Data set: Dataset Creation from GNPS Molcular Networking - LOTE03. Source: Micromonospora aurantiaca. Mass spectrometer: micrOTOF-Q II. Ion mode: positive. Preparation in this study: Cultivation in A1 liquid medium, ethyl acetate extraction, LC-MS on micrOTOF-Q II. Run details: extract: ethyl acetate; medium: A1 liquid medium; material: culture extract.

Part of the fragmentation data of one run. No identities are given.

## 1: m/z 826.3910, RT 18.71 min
mass	abundance
361.190	101
362.192	112
391.289	97
436.345	999
437.351	579
438.335	138
449.224	95
450.223	94
467.237	173
468.238	208
469.235	88
764.390	98
765.405	81
808.383	302
809.382	324
810.390	101
811.385	83
826.393	201

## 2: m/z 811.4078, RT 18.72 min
mass	abundance
289.192	158
345.183	179
346.168	176
361.190	315
362.192	151
416.223	241
449.222	244
450.228	157
467.234	844
468.236	542
480.251	202
522.263	146
705.366	171
706.367	200
793.395	669
794.400	999
795.395	336
811.408	309

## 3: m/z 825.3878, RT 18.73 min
mass	abundance
273.128	160
346.157	205
361.189	348
362.189	141
436.344	826
437.349	192
449.220	327
450.222	227
467.232	605
468.234	476
719.351	167
720.349	186
763.386	170
764.395	314
807.376	553
808.379	999
809.382	362
825.389	333

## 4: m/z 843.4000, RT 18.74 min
mass	abundance
134.097	106
301.150	33
347.158	37
418.200	341
419.205	199
420.205	41
455.319	55
480.255	999
481.254	517
482.256	99
497.244	113
498.244	73
524.241	215
525.249	236
526.254	47
825.394	50
826.392	171
827.399	89

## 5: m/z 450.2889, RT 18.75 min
mass	abundance
105.087	44
120.044	999
121.038	53
138.060	58
277.219	185
296.173	67
314.174	78
317.057	47
322.162	40
332.189	114
396.270	60
412.235	54
414.259	112
415.225	46
430.253	60
431.300	71
432.297	81
448.271	151

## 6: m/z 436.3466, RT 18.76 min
mass	abundance
105.064	459
107.079	388
119.083	379
277.229	250
317.222	263
321.298	379
344.297	303
353.266	299
355.283	468
362.321	874
363.324	285
373.284	450
379.330	330
380.325	580
385.278	495
403.284	361
418.133	290
434.239	999

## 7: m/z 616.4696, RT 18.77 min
mass	abundance
115.077	72
117.094	310
291.222	245
305.222	78
307.170	70
309.225	125
349.266	155
350.262	125
367.264	89
373.271	186
407.312	123
408.314	65
426.295	81
599.213	85
599.442	533
600.442	192
601.435	152
616.467	999

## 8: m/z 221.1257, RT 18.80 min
mass	abundance
91.056	88
97.006	96
99.030	96
102.045	179
103.045	165
105.081	120
107.059	201
111.083	79
115.056	999
116.054	128
117.066	238
119.072	76
128.061	466
129.067	66
131.058	130
133.054	88
147.063	128
221.127	96

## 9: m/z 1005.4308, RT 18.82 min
mass	abundance
288.138	170
299.134	125
352.129	126
368.115	115
378.103	608
379.104	229
396.118	112
479.222	104
497.244	294
498.240	129
509.206	118
868.361	117
900.390	118
974.406	166
987.421	670
988.427	752
989.421	237
1005.427	999

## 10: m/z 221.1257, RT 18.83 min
mass	abundance
92.050	131
93.052	175
95.056	119
102.042	107
103.053	358
105.068	143
107.053	462
110.061	143
115.055	999
116.061	127
117.074	589
122.095	115
128.065	589
129.075	398
131.094	227
145.069	426
172.087	107
174.100	151

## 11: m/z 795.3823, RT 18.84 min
mass	abundance
134.100	198
273.132	91
346.157	52
361.193	99
402.205	59
449.227	97
451.236	420
452.241	184
462.244	179
463.239	61
467.232	228
480.254	999
481.250	190
691.357	81
751.393	55
779.380	385
780.381	123
795.375	211

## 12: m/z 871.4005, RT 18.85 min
mass	abundance
269.164	621
304.128	738
305.122	559
359.172	472
376.175	399
386.207	424
431.215	578
476.260	999
513.247	380
514.235	674
518.221	639
519.240	894
520.248	506
805.356	454
823.370	988
854.391	694
855.382	644
856.388	474

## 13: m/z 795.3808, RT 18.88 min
mass	abundance
134.098	186
273.128	187
391.291	96
449.221	121
451.237	865
452.242	403
462.244	270
463.248	153
467.231	238
480.255	999
481.252	167
494.269	419
508.275	132
751.382	90
752.390	133
779.385	366
780.378	210
795.369	562

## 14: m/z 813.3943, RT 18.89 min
mass	abundance
134.098	97
317.147	52
388.189	45
467.232	55
468.246	68
469.247	50
480.255	999
481.253	347
494.267	468
495.254	59
497.246	113
498.244	100
508.284	63
795.382	198
796.381	279
797.386	124
798.388	42
813.398	112

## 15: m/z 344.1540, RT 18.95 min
mass	abundance
103.058	374
104.053	359
105.062	671
120.047	999
273.183	468
280.158	328
281.168	374
282.143	437
282.296	343
291.188	702
292.221	453
293.216	725
299.165	374
309.206	929
310.225	328
327.227	546
328.122	359
342.170	476

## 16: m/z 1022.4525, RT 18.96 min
mass	abundance
273.125	93
288.137	101
290.161	76
376.173	74
378.099	423
379.098	84
396.112	95
481.206	84
497.243	96
509.202	84
781.355	93
974.423	95
987.423	267
988.417	155
1005.431	999
1006.434	700
1007.437	262
1008.432	84

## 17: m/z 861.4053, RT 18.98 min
mass	abundance
299.139	543
319.105	390
329.086	450
333.186	593
362.170	445
451.205	467
453.218	417
456.201	412
469.204	423
707.294	483
724.350	555
812.339	796
813.372	702
819.344	390
830.399	999
834.352	461
844.396	823
845.414	620

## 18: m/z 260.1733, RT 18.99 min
mass	abundance
103.054	909
115.038	909
116.048	653
117.059	679
128.101	179
129.091	448
130.071	435
258.136	999
258.278	423
260.172	589

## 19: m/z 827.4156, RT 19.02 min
mass	abundance
120.077	176
288.136	290
289.184	180
345.181	448
346.183	221
483.231	142
494.268	999
689.328	244
690.340	282
777.357	164
778.366	240
795.373	287
796.379	652
797.384	672
798.395	183
810.391	192
811.384	272
812.385	152

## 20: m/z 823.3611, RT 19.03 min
mass	abundance
120.079	85
273.131	83
288.134	132
303.172	92
345.177	191
346.156	126
361.186	147
449.222	201
467.232	274
689.338	155
719.345	203
720.345	92
777.360	141
795.378	260
796.389	228
807.375	999
808.377	370
809.388	98

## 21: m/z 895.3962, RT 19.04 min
mass	abundance
271.215	582
273.198	560
287.154	538
371.178	571
375.191	648
384.145	538
389.157	637
412.211	724
448.178	604
494.304	615
528.248	538
560.243	516
630.305	560
637.223	549
736.315	999
749.335	626
839.362	900
865.403	604

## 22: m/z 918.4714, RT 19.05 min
mass	abundance
448.215	470
450.250	202
473.221	198
492.244	246
511.271	202
527.293	298
545.268	242
554.244	999
555.268	511
556.264	455
824.353	305
825.329	253
838.378	235
840.378	206
857.391	489
858.398	404
885.426	272
886.444	206

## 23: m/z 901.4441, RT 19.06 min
mass	abundance
290.135	278
294.123	589
299.129	239
303.169	278
331.157	228
332.155	246
449.229	228
526.291	225
527.276	214
554.234	450
555.245	610
827.360	260
840.391	250
841.357	314
857.402	278
858.385	999
859.384	414
869.402	268

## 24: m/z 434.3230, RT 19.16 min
mass	abundance
107.086	282
298.164	172
303.230	247
319.235	140
321.258	137
322.247	183
344.286	172
351.249	238
355.263	142
361.313	999
362.301	238
369.249	327
371.247	390
379.323	689
380.316	488
401.257	275
417.259	151
417.340	199

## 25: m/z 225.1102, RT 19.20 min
mass	abundance
91.044	198
111.093	94
113.037	73
115.052	999
116.053	340
137.103	85
140.067	97
141.065	87
153.057	80
182.084	66

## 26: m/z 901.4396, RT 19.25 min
mass	abundance
134.100	353
273.159	618
319.150	386
331.185	546
360.142	364
421.194	469
445.238	359
448.211	861
449.235	999
450.224	420
501.484	342
526.289	458
554.255	701
555.259	558
556.264	624
857.403	519
858.358	337
887.403	397

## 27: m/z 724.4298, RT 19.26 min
mass	abundance
99.054	25
134.100	27
329.185	52
346.162	97
378.238	199
379.242	56
491.306	39
508.285	999
509.284	348
510.307	72
601.317	76
602.310	27
619.337	67
620.308	29
689.335	39
707.358	144
708.377	31
722.425	30

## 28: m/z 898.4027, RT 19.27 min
mass	abundance
300.151	113
359.180	108
448.212	893
525.286	252
536.240	130
554.250	999
837.401	176
838.392	168
839.418	95
855.400	186
856.415	151
857.413	105
867.392	119
869.391	119
881.407	235
882.392	185
883.419	209
884.407	98

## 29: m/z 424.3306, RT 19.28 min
mass	abundance
91.056	114
95.088	177
96.046	142
99.083	219
115.078	199
117.086	138
131.080	128
273.198	116
353.260	112
355.258	313
363.228	128
371.249	339
372.252	160
373.275	292
389.280	154
390.222	144
392.234	108
407.295	999

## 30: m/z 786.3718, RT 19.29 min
mass	abundance
120.079	138
160.088	100
279.142	218
322.174	316
359.169	108
386.216	145
387.207	183
410.211	307
411.213	124
428.218	617
429.224	205
680.328	170
724.366	191
725.375	248
768.360	999
769.374	555
770.361	168
786.372	376

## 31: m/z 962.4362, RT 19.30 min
mass	abundance
335.104	233
336.102	252
360.167	102
446.264	130
497.234	341
498.245	409
499.265	95
506.235	94
537.237	611
538.239	830
539.251	177
598.271	86
626.276	122
643.280	878
644.286	999
645.281	265
945.415	135
946.422	165

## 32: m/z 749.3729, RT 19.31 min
mass	abundance
120.082	169
283.167	151
357.261	140
359.163	212
371.227	140
375.228	142
387.249	192
402.232	147
430.275	945
431.289	431
432.220	151
446.251	162
640.387	194
703.387	187
718.313	183
746.449	444
747.427	999
749.377	282

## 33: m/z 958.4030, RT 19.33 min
mass	abundance
288.142	119
303.178	110
332.156	130
335.100	242
431.203	142
446.251	90
448.201	87
497.240	601
498.232	188
537.236	648
538.241	209
625.278	105
643.281	999
644.289	231
941.405	200
942.412	220
944.401	136
958.404	96

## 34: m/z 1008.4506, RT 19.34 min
mass	abundance
274.157	119
360.147	174
371.124	197
378.163	137
381.115	247
399.116	205
446.280	119
497.239	469
498.256	260
583.241	999
584.253	404
643.278	171
644.276	167
688.305	210
689.297	964
690.284	675
691.296	192
991.419	172

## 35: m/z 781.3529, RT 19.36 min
mass	abundance
134.109	249
273.129	546
348.169	336
349.184	189
355.261	199
356.259	220
373.276	255
444.212	203
448.242	197
449.223	309
451.238	999
452.240	554
492.228	341
510.245	260
709.355	291
710.356	260
737.378	588
738.389	280

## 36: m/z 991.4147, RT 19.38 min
mass	abundance
288.127	216
360.179	163
368.117	158
378.102	522
379.127	159
396.111	261
450.176	167
467.193	192
479.226	172
497.243	298
498.247	308
566.215	191
673.269	279
855.400	191
973.423	484
974.423	999
975.417	454
991.414	645

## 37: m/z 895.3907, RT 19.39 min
mass	abundance
272.118	452
273.168	306
286.168	329
288.123	771
374.193	360
447.201	452
479.225	383
497.238	315
498.241	452
549.220	397
645.283	301
760.338	338
852.391	338
854.415	721
866.374	383
867.400	338
880.402	999
881.361	465

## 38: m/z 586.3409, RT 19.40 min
mass	abundance
107.085	25
280.132	36
308.143	25
310.208	26
334.181	25
336.091	23
356.192	26
372.238	26
447.232	23
452.322	28
456.258	48
469.318	26
532.325	28
552.335	23
554.299	34
568.317	42
584.421	25
586.343	999

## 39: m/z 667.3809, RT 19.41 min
mass	abundance
259.091	215
260.095	192
267.130	82
277.098	489
278.104	429
279.101	218
315.100	82
331.201	95
337.251	129
346.175	87
353.196	83
363.187	95
407.204	97
487.276	93
509.294	109
664.405	116
665.371	390
667.376	999

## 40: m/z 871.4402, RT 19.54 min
mass	abundance
272.114	104
288.141	124
303.168	122
331.165	103
359.166	129
479.231	108
497.240	197
498.239	200
717.337	98
718.338	146
749.361	138
756.376	107
824.366	93
837.386	999
838.389	476
854.418	253
855.398	960
856.406	457

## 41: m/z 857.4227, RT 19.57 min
mass	abundance
288.136	116
361.181	106
433.223	115
479.231	101
480.233	90
494.278	162
497.243	239
498.250	243
721.345	129
722.348	112
752.365	113
809.363	242
810.364	122
827.381	150
839.399	112
840.403	999
841.397	551
842.401	173

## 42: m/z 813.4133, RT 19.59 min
mass	abundance
134.097	91
288.134	51
315.168	43
317.152	42
388.181	32
479.237	44
480.255	84
481.246	169
482.252	113
494.268	999
495.270	751
496.278	163
497.251	77
498.245	55
676.340	31
795.375	92
796.374	206
797.382	89

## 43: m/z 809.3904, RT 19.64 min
mass	abundance
134.099	92
273.135	32
274.128	29
290.148	49
315.169	36
451.233	371
452.243	209
453.252	31
476.253	101
477.261	98
481.248	135
494.268	999
495.269	61
497.232	29
766.389	69
793.353	44
795.367	85
809.389	120

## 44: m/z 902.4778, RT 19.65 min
mass	abundance
272.127	236
305.174	313
306.163	220
319.141	310
361.181	310
432.215	400
498.229	248
623.285	236
722.402	372
753.356	236
827.377	298
839.356	220
840.403	853
841.393	999
858.423	791
859.428	980
860.412	285
887.368	453

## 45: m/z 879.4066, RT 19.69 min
mass	abundance
263.077	352
270.050	303
270.997	328
285.049	311
330.095	336
374.159	737
382.176	401
383.178	369
384.169	532
387.177	410
405.161	352
414.181	344
463.266	467
518.190	319
712.298	360
721.278	459
850.436	549
863.396	999

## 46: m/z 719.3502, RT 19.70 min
mass	abundance
100.073	452
107.085	565
275.210	452
288.110	669
290.102	452
315.160	575
350.187	594
355.207	820
359.172	923
361.178	622
385.221	820
399.197	519
406.315	858
432.242	556
468.276	471
504.285	537
690.337	999
717.521	631

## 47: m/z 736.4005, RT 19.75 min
mass	abundance
134.095	71
273.155	60
275.168	70
286.318	73
296.162	46
315.170	77
378.242	999
379.244	168
380.223	53
476.257	309
477.263	237
579.325	71
622.323	60
692.443	155
693.376	224
694.386	62
734.476	48
736.396	625

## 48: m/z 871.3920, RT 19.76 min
mass	abundance
288.133	220
289.136	164
376.168	141
480.233	170
497.245	163
498.252	250
734.333	144
735.325	240
738.373	171
810.391	627
811.398	415
828.406	178
829.409	162
841.373	242
842.386	160
854.386	999
855.388	889
856.389	206

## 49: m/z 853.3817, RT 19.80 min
mass	abundance
120.080	61
130.068	58
288.135	136
303.172	125
359.168	102
376.171	85
430.197	118
479.232	116
497.243	219
536.253	78
717.325	96
718.337	110
719.352	71
749.356	99
824.374	93
837.388	999
838.390	461
839.399	321

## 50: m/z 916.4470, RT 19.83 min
mass	abundance
273.128	37
303.170	67
337.251	45
355.266	824
356.262	173
373.280	151
415.291	62
416.287	42
434.229	34
468.336	999
469.340	350
837.389	57
854.386	90
855.404	161
856.391	49
872.412	51
873.408	143
874.384	45

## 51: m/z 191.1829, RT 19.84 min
mass	abundance
89.030	250
91.050	470
92.045	191
92.121	73
95.067	242
98.058	316
103.059	301
105.066	999
107.088	279
109.082	44
113.085	353
115.051	360
119.085	566
135.112	492

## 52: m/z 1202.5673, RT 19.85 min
mass	abundance
296.166	62
314.174	327
315.182	96
330.177	81
331.170	52
332.186	999
333.186	223
376.159	72
378.196	42
451.232	54
737.372	38
809.390	107
810.394	45
853.395	61
855.394	71
871.390	398
872.389	247
873.401	47

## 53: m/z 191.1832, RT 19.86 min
mass	abundance
64.962	191
91.052	999
93.078	238
103.060	257
104.995	107
105.075	677
106.078	173
107.086	863
117.071	341
118.943	121
119.094	173
120.088	140
130.940	37
135.145	177

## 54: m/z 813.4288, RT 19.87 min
mass	abundance
134.099	101
135.104	23
315.170	44
481.248	173
482.253	114
483.256	22
494.270	999
495.273	743
496.272	133
508.295	43
509.291	31

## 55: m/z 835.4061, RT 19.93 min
mass	abundance
313.121	301
314.123	198
327.164	170
328.170	115
382.217	225
383.220	92
396.225	76
488.256	839
489.258	653
490.259	116
502.265	230
503.280	150
630.328	73
675.339	140
676.328	130
805.393	105
806.408	115
835.403	999

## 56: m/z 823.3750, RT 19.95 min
mass	abundance
288.137	202
303.169	139
304.130	148
346.167	125
360.175	132
400.191	453
402.197	192
449.220	228
467.236	244
497.244	507
506.230	313
508.275	517
520.250	176
719.345	217
721.355	166
807.375	999
808.384	516
809.374	702

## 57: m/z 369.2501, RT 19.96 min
mass	abundance
91.047	241
93.069	258
95.083	220
105.072	600
107.090	432
118.075	200
135.124	294
271.237	455
272.244	235
289.251	476
299.215	270
311.226	220
317.210	999
335.245	826
351.235	867
352.246	814
353.253	905
354.254	276

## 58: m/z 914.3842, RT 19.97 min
mass	abundance
288.139	340
331.175	134
375.214	119
497.242	119
498.275	118
717.319	129
823.396	123
837.386	671
841.371	311
853.402	150
854.416	122
855.393	999
856.437	133
871.398	298
872.379	209
897.368	186
898.382	619
899.357	189

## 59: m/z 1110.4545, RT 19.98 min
mass	abundance
288.137	211
346.154	119
352.115	140
376.172	190
378.101	945
379.108	219
449.185	154
477.171	132
497.241	132
749.327	131
767.343	453
768.347	165
955.401	177
973.399	308
974.392	161
1092.449	250
1093.448	177
1110.450	999

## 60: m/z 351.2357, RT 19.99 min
mass	abundance
105.077	457
107.106	468
119.082	425
133.083	659
135.122	500
275.189	436
279.140	553
281.147	436
296.162	903
313.185	489
314.168	542
316.079	510
317.193	606
331.129	680
332.186	999
333.208	914
334.236	563
335.233	871

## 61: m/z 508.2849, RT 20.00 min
mass	abundance
118.078	741
121.054	363
161.108	371
274.163	371
277.102	674
292.079	431
299.145	363
337.257	454
341.144	605
355.243	447
357.276	999
371.260	757
399.111	469
434.295	409
471.309	439
476.235	431
489.341	719
506.292	726

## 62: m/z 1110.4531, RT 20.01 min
mass	abundance
288.134	196
360.170	90
376.170	148
378.099	684
379.104	145
449.174	143
477.171	130
497.243	161
749.336	105
767.347	299
768.351	127
942.391	100
955.395	192
973.413	262
974.403	169
1092.445	181
1093.445	137
1110.460	999

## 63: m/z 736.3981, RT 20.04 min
mass	abundance
134.096	116
135.101	28
259.177	32
273.164	30
275.175	41
287.185	32
315.177	47
378.238	999
379.241	184
476.262	431
477.258	74
491.315	44
520.252	46
538.265	35
579.320	25
692.412	97
693.403	72
736.396	544

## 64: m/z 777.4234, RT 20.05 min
mass	abundance
288.134	433
289.185	439
317.180	153
345.182	999
346.185	309
361.184	230
449.216	141
458.273	385
459.269	226
467.230	417
616.344	150
617.331	188
642.334	303
745.387	356
746.401	798
747.403	418
761.356	183
763.393	388

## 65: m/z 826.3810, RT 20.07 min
mass	abundance
288.135	133
376.167	107
401.180	107
481.247	202
494.268	148
497.237	165
508.280	999
509.283	272
689.323	164
690.322	131
795.366	157
796.363	262
797.381	169
808.376	445
809.373	773
810.373	390
811.375	130
826.380	183

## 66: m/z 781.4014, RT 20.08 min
mass	abundance
273.129	121
315.175	174
346.147	178
361.182	428
362.193	85
386.213	273
449.220	322
450.224	178
467.230	815
468.238	310
474.255	103
492.259	92
675.346	173
676.365	80
763.384	999
764.391	632
765.384	256
781.392	301

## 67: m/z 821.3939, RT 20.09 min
mass	abundance
134.097	156
273.133	211
274.124	176
290.152	108
315.170	204
343.161	104
451.235	999
452.241	573
467.228	560
476.258	270
532.245	426
533.249	346
781.384	95
793.360	122
794.372	372
807.362	228
808.364	176
821.391	429

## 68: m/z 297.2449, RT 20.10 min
mass	abundance
91.050	507
97.102	162
103.054	999
107.046	217
107.085	198
108.008	176
109.061	132
115.052	132
116.064	136
120.017	143
131.053	132
252.121	129
263.096	140
271.095	386
280.161	143
281.218	320
282.263	158
295.326	228

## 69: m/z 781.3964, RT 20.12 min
mass	abundance
273.127	236
287.176	137
315.167	157
346.157	246
356.163	425
361.188	455
386.209	343
449.215	325
450.222	141
462.210	189
467.231	987
468.236	334
492.252	136
675.361	194
763.385	999
764.386	739
765.380	252
781.394	301

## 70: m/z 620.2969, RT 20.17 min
mass	abundance
123.094	167
274.140	186
318.171	912
326.207	143
327.150	999
332.263	160
338.160	169
344.193	152
345.159	428
363.086	169
413.180	186
431.184	186
432.192	271
582.372	220
588.334	150
603.277	181
603.424	157
618.368	225

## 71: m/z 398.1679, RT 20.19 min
mass	abundance
91.053	190
92.057	37
95.080	20
262.113	999
263.108	160
264.106	44
280.135	29
293.228	22
327.123	25
328.123	82
340.200	35
347.240	37
361.293	22
396.336	39
398.172	385

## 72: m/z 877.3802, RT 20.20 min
mass	abundance
269.123	824
282.146	505
297.202	536
315.114	566
329.109	494
371.171	505
373.156	669
384.211	515
421.250	494
566.320	598
607.409	484
619.256	618
718.288	999
834.434	937
847.327	700
861.355	494
863.852	577
864.555	494

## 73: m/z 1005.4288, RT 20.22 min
mass	abundance
288.134	231
316.145	108
323.122	121
368.110	117
378.097	688
379.102	212
396.111	230
453.207	147
479.230	122
481.199	147
497.241	353
498.243	110
509.202	153
987.418	779
988.423	798
989.430	316
990.436	116
1005.432	999

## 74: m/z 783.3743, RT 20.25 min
mass	abundance
287.135	132
288.130	220
344.328	161
358.177	465
359.173	235
376.171	245
391.199	266
464.213	119
479.231	266
480.239	175
497.252	775
498.251	337
605.286	133
646.296	123
765.365	999
766.364	748
767.361	297
783.369	237
